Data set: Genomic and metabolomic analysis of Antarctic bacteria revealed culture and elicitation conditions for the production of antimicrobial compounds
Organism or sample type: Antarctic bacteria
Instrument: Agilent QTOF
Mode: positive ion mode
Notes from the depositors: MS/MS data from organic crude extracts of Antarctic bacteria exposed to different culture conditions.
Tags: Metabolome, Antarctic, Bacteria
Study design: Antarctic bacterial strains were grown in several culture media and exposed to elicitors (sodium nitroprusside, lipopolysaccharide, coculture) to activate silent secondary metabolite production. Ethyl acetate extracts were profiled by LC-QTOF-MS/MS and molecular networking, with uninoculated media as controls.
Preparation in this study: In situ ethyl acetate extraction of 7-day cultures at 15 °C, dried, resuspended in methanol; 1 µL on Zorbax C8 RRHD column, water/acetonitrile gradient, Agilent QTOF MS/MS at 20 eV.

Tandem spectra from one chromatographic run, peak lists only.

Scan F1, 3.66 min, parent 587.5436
587.5463 = 999; 317.2650 = 17; 554.4849 = 17; 247.0621 = 16; 584.2001 = 10; 341.3240 = 7; 585.6136 = 7; 319.0522 = 5

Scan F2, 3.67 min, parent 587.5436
587.5455 = 999; 518.1340 = 33; 282.2723 = 23; 180.0952 = 23; 531.5147 = 18; 447.2519 = 17; 492.4003 = 13; 353.3485 = 12; 531.3759 = 12; 177.1098 = 10; 527.4642 = 10; 545.3958 = 9; 585.8536 = 7; 327.3387 = 6; 583.9831 = 6

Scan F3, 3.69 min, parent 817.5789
817.5834 = 999; 809.6437 = 168; 662.4470 = 155; 549.3521 = 123; 605.4679 = 102; 527.3765 = 97; 705.4471 = 85; 812.6028 = 83; 200.9519 = 79; 771.6115 = 74; 672.4997 = 72; 561.3777 = 64; 675.4889 = 58; 737.0742 = 55; 674.2166 = 54; 804.1039 = 46; 601.4698 = 44; 559.3727 = 43; 465.3398 = 36; 213.1102 = 30; 349.2267 = 30; 392.8948 = 21; 673.4935 = 21; 775.0817 = 14

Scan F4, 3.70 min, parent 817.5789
623.9080 = 999; 600.4956 = 994; 108.0884 = 879; 671.4960 = 658; 501.3950 = 573; 515.3226 = 494; 660.5054 = 452; 196.1290 = 450; 536.4222 = 445; 87.0432 = 426; 632.4514 = 425; 605.4597 = 415; 564.5498 = 403; 520.3704 = 392; 335.1815 = 385; 502.4043 = 384; 282.0555 = 375; 298.7104 = 368; 515.4075 = 357; 262.2027 = 354; 295.1051 = 353; 548.3720 = 340; 220.2151 = 299; 667.9703 = 297; 601.3825 = 281; 408.2998 = 249; 771.5654 = 217; 504.9034 = 217; 661.4507 = 210; 749.5358 = 209; 281.0401 = 202; 673.7068 = 194; 331.2489 = 189; 672.4801 = 178; 288.2396 = 177; 366.2756 = 164

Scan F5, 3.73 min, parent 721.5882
721.5945 = 999; 486.8595 = 19; 59.0596 = 19; 60.0656 = 9; 60.0795 = 8; 185.0690 = 7; 636.0316 = 7; 392.7098 = 5

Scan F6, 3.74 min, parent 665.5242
665.5317 = 999; 609.3940 = 49; 553.3344 = 17; 497.2689 = 14; 87.0410 = 12; 229.0483 = 12; 441.2099 = 10; 608.3837 = 9; 255.2279 = 9; 495.2625 = 8; 661.5839 = 8; 610.3945 = 7; 552.3384 = 7; 496.2692 = 7; 375.0157 = 6; 663.5124 = 6; 611.4377 = 6

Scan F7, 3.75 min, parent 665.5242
665.5293 = 999; 609.3938 = 217; 553.3318 = 95; 496.2600 = 62; 497.2718 = 58; 610.3978 = 55; 608.3873 = 54; 57.0684 = 29; 89.0628 = 28; 552.3289 = 28; 554.3394 = 25; 311.2928 = 17; 498.2629 = 13; 573.8165 = 12; 385.1463 = 9; 555.3394 = 8; 91.0533 = 8; 578.5153 = 8; 297.2717 = 7; 453.3384 = 7

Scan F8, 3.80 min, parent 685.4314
685.4383 = 999; 353.2833 = 5

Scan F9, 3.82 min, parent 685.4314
685.4382 = 999; 432.3215 = 10

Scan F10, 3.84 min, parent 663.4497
495.2651 = 999; 439.2048 = 329; 496.2697 = 214; 57.0686 = 168; 551.3253 = 160; 440.2083 = 156; 383.1399 = 144; 384.1348 = 48; 327.0793 = 48; 552.3271 = 47; 497.2713 = 43; 147.1119 = 34

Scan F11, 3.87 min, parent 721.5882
721.5922 = 999; 59.0515 = 38; 60.0803 = 33; 59.0646 = 31; 240.1771 = 27; 57.0314 = 22; 505.4880 = 22; 535.5234 = 17; 200.1685 = 13; 669.5648 = 10; 717.2045 = 9; 520.9250 = 8; 714.0595 = 8; 584.8887 = 6

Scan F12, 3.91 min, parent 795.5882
795.5952 = 999; 490.8625 = 12; 417.9063 = 11; 149.0422 = 10; 662.9690 = 10; 501.1514 = 8; 355.0594 = 7; 792.9785 = 6; 647.5413 = 5

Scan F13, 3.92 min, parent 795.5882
795.5970 = 999; 149.0409 = 47; 633.3058 = 40; 358.9340 = 31; 136.0815 = 19; 135.0674 = 19; 160.0359 = 17; 512.3218 = 16; 388.8831 = 16; 281.0569 = 15; 428.3402 = 13; 635.8561 = 9; 295.0934 = 8; 512.3813 = 8; 555.0157 = 8; 790.7169 = 7

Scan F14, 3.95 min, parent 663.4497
495.2621 = 999; 439.1989 = 634; 496.2683 = 319; 57.0694 = 178; 440.2007 = 158; 552.3304 = 140; 551.3251 = 129; 383.1369 = 121; 327.0770 = 108; 384.1375 = 96; 111.0792 = 62; 497.2684 = 61; 307.1010 = 52; 441.2046 = 51; 309.2766 = 50; 320.0356 = 38; 306.8752 = 34; 104.0407 = 33; 352.3521 = 32; 81.0283 = 31; 441.2343 = 31
